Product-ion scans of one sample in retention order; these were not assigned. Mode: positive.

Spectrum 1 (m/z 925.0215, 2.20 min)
[677.984, 4];
[789.988, 5];
[922.012, 100];
[923.011, 45]

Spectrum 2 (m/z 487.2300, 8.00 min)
[142.938, 5];
[365.145, 14];
[367.281, 7];
[383.156, 13];
[401.165, 11];
[402.171, 5];
[419.177, 31];
[420.183, 9];
[437.186, 14];
[487.231, 100]

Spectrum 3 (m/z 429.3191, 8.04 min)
[113.964, 4];
[429.319, 100]

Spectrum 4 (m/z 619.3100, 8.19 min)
[239.095, 2];
[499.361, 7];
[539.347, 2];
[619.310, 100]

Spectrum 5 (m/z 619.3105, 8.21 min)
[265.098, 2];
[499.361, 9];
[500.356, 3];
[539.348, 2];
[619.309, 100]

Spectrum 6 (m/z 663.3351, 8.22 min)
[339.150, 1];
[543.389, 3];
[663.335, 100]

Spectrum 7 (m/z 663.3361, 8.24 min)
[543.386, 6];
[544.385, 1];
[563.407, 1];
[663.336, 100]

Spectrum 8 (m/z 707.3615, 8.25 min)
[587.408, 4];
[607.424, 5];
[707.362, 100]

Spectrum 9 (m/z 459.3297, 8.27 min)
[459.329, 100]

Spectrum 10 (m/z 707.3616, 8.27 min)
[587.410, 3];
[605.412, 5];
[606.422, 5];
[707.362, 100]

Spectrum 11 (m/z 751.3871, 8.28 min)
[632.444, 5];
[650.454, 6];
[751.388, 100]

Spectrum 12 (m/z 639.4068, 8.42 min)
[553.299, 2];
[639.407, 100]

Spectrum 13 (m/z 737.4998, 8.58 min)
[737.502, 100]

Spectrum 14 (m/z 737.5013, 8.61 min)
[737.501, 100]

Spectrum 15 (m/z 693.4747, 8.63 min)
[693.473, 100]

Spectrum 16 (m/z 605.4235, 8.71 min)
[133.081, 3];
[605.423, 100]

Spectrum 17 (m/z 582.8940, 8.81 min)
[133.087, 100];
[144.078, 75];
[166.089, 68];
[177.113, 52]

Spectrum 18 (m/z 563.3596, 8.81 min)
[131.069, 2];
[133.088, 5];
[144.076, 4];
[166.089, 5];
[177.112, 3];
[188.102, 3];
[221.141, 2];
[333.192, 4];
[377.208, 3];
[385.256, 2];
[420.226, 2];
[560.357, 3];
[560.856, 2];
[561.396, 19];
[561.855, 2];
[563.360, 100]

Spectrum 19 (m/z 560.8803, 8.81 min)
[102.065, 15];
[133.085, 100];
[144.076, 60];
[155.099, 20];
[166.089, 18];
[177.112, 37];
[188.104, 15];
[221.140, 13];
[232.133, 12];
[333.190, 28];
[377.213, 27];
[525.289, 16]

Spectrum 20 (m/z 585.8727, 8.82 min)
[133.084, 8];
[144.078, 10];
[166.091, 6];
[177.108, 9];
[188.103, 7];
[585.871, 100]

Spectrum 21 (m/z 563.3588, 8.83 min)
[133.088, 3];
[144.079, 4];
[166.086, 2];
[177.113, 6];
[221.135, 3];
[289.157, 2];
[333.187, 4];
[377.209, 4];
[561.395, 16];
[563.358, 100]

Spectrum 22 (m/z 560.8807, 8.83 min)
[133.083, 76];
[144.074, 44];
[166.090, 53];
[177.112, 100];
[178.115, 30];
[188.101, 48];
[221.138, 58];
[265.157, 49];
[289.158, 68];
[333.188, 83];
[375.200, 38];
[377.211, 68];
[463.263, 39];
[525.285, 45]

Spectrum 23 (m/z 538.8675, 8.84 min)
[89.062, 21];
[133.086, 70];
[134.090, 16];
[144.077, 68];
[166.089, 43];
[177.112, 100];
[188.103, 17];
[199.095, 21];
[221.140, 23];
[289.162, 38];
[333.188, 58];
[334.179, 17];
[377.215, 33];
[385.257, 18];
[419.220, 20];
[421.241, 16];
[435.221, 20];
[463.251, 16];
[525.283, 19]

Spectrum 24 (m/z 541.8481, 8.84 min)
[133.087, 7];
[134.087, 4];
[144.076, 8];
[166.090, 3];
[177.111, 9];
[333.191, 4];
[377.213, 5];
[419.225, 3];
[525.288, 3];
[538.834, 6];
[541.847, 100]

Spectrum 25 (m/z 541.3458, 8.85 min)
[122.063, 1];
[133.086, 6];
[144.078, 3];
[166.090, 3];
[177.111, 6];
[188.102, 2];
[189.046, 1];
[199.088, 1];
[221.138, 2];
[283.262, 2];
[287.144, 2];
[289.163, 3];
[331.173, 2];
[333.189, 5];
[334.192, 1];
[377.210, 5];
[378.225, 2];
[399.281, 2];
[525.294, 2];
[529.376, 2];
[538.836, 5];
[541.346, 100]

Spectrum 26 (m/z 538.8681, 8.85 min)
[124.077, 16];
[133.085, 100];
[144.076, 46];
[166.089, 26];
[177.113, 42];
[210.114, 17];
[221.138, 40];
[289.166, 20];
[331.176, 17];
[333.189, 32];
[375.192, 17];
[377.216, 38];
[378.214, 16];
[419.219, 19]

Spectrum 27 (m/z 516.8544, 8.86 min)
[102.068, 14];
[133.085, 100];
[144.076, 55];
[166.089, 38];
[177.112, 59];
[188.102, 15];
[199.093, 17];
[289.160, 30];
[333.189, 79];
[377.214, 27];
[378.216, 16];
[385.256, 14];
[399.276, 20];
[413.285, 17];
[419.234, 28];
[421.233, 37];
[443.298, 26];
[463.255, 25];
[479.248, 15];
[507.275, 15]

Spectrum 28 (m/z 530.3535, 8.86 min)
[133.086, 100];
[144.077, 56];
[333.191, 78]

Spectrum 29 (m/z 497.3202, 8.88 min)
[133.085, 8];
[134.090, 2];
[144.075, 4];
[166.088, 3];
[177.111, 8];
[199.096, 2];
[221.138, 2];
[289.161, 4];
[333.184, 5];
[375.199, 2];
[377.216, 3];
[413.291, 2];
[419.226, 2];
[420.236, 2];
[421.237, 1];
[427.209, 2];
[463.247, 2];
[481.258, 2];
[494.310, 4];
[494.810, 4];
[495.303, 1];
[497.318, 100]

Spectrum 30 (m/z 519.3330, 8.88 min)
[133.086, 4];
[144.076, 2];
[162.989, 3];
[166.091, 4];
[177.112, 3];
[221.138, 2];
[233.071, 1];
[243.121, 1];
[265.159, 1];
[287.142, 1];
[289.162, 3];
[333.188, 2];
[357.207, 1];
[359.216, 2];
[375.211, 1];
[377.213, 2];
[399.275, 1];
[421.239, 1];
[435.223, 1];
[463.250, 1];
[481.271, 2];
[516.320, 2];
[516.827, 3];
[517.370, 8];
[519.332, 100]

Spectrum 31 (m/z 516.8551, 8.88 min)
[131.067, 15];
[133.086, 89];
[134.090, 15];
[144.078, 69];
[166.090, 37];
[177.112, 82];
[210.118, 15];
[289.163, 32];
[333.189, 100];
[375.204, 19];
[377.215, 41];
[399.262, 18];
[441.041, 36];
[463.246, 27];
[464.261, 21];
[481.265, 21];
[507.282, 17]

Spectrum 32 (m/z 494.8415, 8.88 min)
[124.077, 20];
[133.086, 100];
[144.076, 72];
[166.089, 34];
[177.112, 70];
[188.103, 25];
[221.138, 41];
[289.164, 26];
[331.177, 15];
[333.188, 41];
[334.194, 15];
[375.200, 16];
[377.216, 41];
[419.227, 27];
[421.239, 13];
[427.203, 32];
[443.300, 19];
[457.323, 16];
[481.262, 32];
[482.265, 14]

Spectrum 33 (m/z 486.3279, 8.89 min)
[102.070, 39];
[133.085, 100];
[144.074, 33];
[166.089, 45];
[177.115, 92];
[221.137, 41];
[261.119, 28];
[289.158, 48];
[333.191, 59];
[377.214, 66];
[413.285, 33];
[427.206, 34];
[463.254, 35]

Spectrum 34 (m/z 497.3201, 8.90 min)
[133.086, 6];
[144.077, 4];
[166.089, 4];
[177.113, 8];
[188.101, 2];
[221.138, 4];
[232.124, 1];
[289.163, 5];
[331.168, 2];
[333.187, 5];
[334.192, 2];
[377.212, 4];
[413.281, 1];
[419.220, 2];
[421.244, 2];
[427.211, 2];
[437.223, 2];
[481.268, 2];
[494.309, 3];
[494.813, 3];
[495.314, 2];
[497.319, 100]

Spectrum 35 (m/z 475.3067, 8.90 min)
[133.084, 9];
[144.075, 6];
[166.088, 2];
[173.084, 1];
[177.112, 6];
[221.135, 3];
[233.071, 1];
[261.129, 2];
[289.162, 3];
[331.178, 2];
[333.193, 7];
[375.200, 3];
[377.218, 5];
[401.245, 2];
[419.222, 3];
[462.653, 3];
[472.293, 3];
[472.794, 2];
[473.342, 7];
[475.306, 100]

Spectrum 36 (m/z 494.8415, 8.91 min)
[102.066, 16];
[133.086, 100];
[144.075, 57];
[166.089, 20];
[177.113, 81];
[217.108, 13];
[221.138, 29];
[233.072, 23];
[283.178, 20];
[289.165, 32];
[309.183, 14];
[333.187, 68];
[375.199, 20];
[377.214, 20];
[391.197, 14];
[419.230, 18];
[420.233, 20];
[427.207, 21];
[481.261, 25];
[482.272, 14]

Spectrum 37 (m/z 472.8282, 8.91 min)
[102.066, 16];
[133.084, 100];
[144.074, 70];
[166.089, 26];
[177.111, 53];
[183.080, 22];
[183.209, 16];
[188.103, 29];
[221.138, 40];
[222.138, 20];
[233.068, 20];
[289.164, 35];
[333.188, 64];
[334.190, 20];
[375.199, 22];
[377.214, 44];
[413.295, 26];
[415.265, 17];
[419.223, 17];
[421.243, 22];
[437.239, 23];
[465.266, 15]

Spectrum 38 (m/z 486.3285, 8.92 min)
[133.090, 52];
[144.075, 57];
[166.089, 54];
[177.110, 52];
[188.095, 54];
[289.163, 47];
[333.193, 100];
[377.217, 46]

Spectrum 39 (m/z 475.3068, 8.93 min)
[133.086, 5];
[134.087, 3];
[144.078, 2];
[175.097, 2];
[177.113, 4];
[221.143, 2];
[265.166, 2];
[277.097, 2];
[289.161, 3];
[331.175, 2];
[333.187, 9];
[375.199, 2];
[377.213, 3];
[378.222, 3];
[429.288, 2];
[463.250, 2];
[472.799, 3];
[473.344, 5];
[475.306, 100]

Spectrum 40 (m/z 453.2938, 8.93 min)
[133.086, 6];
[144.072, 3];
[163.028, 2];
[177.113, 4];
[207.058, 2];
[277.105, 3];
[289.158, 5];
[377.212, 4];
[437.235, 2];
[450.288, 3];
[450.781, 6];
[451.290, 3];
[453.292, 100]

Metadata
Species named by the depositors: Homo sapiens
MS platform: maXis
Health: no asthma
Material: child mattress dust
Data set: Mattress Dust
Keywords: asthma
MassIVE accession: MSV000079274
